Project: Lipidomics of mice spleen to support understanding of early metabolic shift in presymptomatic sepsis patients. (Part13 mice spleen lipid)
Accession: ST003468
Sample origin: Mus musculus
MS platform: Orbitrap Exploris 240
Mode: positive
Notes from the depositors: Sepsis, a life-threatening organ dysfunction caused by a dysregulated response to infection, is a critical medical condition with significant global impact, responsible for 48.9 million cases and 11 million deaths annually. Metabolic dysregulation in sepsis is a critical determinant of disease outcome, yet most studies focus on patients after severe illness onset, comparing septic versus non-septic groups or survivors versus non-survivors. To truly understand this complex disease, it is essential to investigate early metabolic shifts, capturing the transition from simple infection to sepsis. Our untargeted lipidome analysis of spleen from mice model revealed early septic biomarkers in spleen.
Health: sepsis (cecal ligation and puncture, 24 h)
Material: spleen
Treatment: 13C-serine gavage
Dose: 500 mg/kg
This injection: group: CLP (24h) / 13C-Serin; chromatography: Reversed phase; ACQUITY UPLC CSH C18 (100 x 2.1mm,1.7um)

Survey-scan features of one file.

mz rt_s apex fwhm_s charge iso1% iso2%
595.157 470 1.6e5 7 1 39 -
880.261 471 6.8e5 9 1 82 77
855.230 471 4.0e5 8 1 53 22
816.595 471 2.7e5 9 1 55 -
969.261 471 2.4e5 7 - - -
874.556 471 2.3e5 9 1 47 -
873.161 471 1.9e5 7 1 79 -
468.337 471 1.7e5 7 - - -
852.230 471 1.2e6 8 1 78 74
820.585 471 8.5e5 8 1 54 20
868.539 471 3.3e5 9 1 50 -
846.456 471 2.6e5 9 1 64 -
594.158 471 2.1e5 9 - - -
822.541 472 8.1e5 7 1 51 21
908.294 472 6.0e5 8 1 77 74
912.197 472 3.9e5 8 1 76 86
894.276 472 2.9e5 8 - - -
895.277 472 2.8e5 8 1 85 -
942.228 472 2.5e5 7 - - -
452.362 472 2.2e5 9 1 42 -
872.556 472 2.2e5 9 - - -
566.457 472 1.7e5 7 - - -
762.504 473 1.3e6 8 1 52 -
856.583 473 5.4e5 7 1 58 22
371.240 473 4.7e5 11 1 21 -
778.473 473 3.8e5 7 1 46 -
813.610 473 3.0e5 7 1 46 -
824.473 473 2.4e5 11 1 56 -
1480.037 473 2.2e5 5 1 75 72
970.259 473 2.1e5 8 1 56 -
236.168 473 2.1e5 22 - - -
774.544 474 2.3e5 10 - - -
722.560 475 1.1e6 9 1 23 -
761.202 477 4.5e5 8 1 77 -
716.523 478 2.8e5 11 - - -
1165.138 479 2.7e5 5 1 112 -
614.484 479 2.5e5 3 - - -
283.175 479 2.4e5 21 - - -
227.022 480 3.8e5 8 - - -
959.296 480 3.7e5 8 - - -
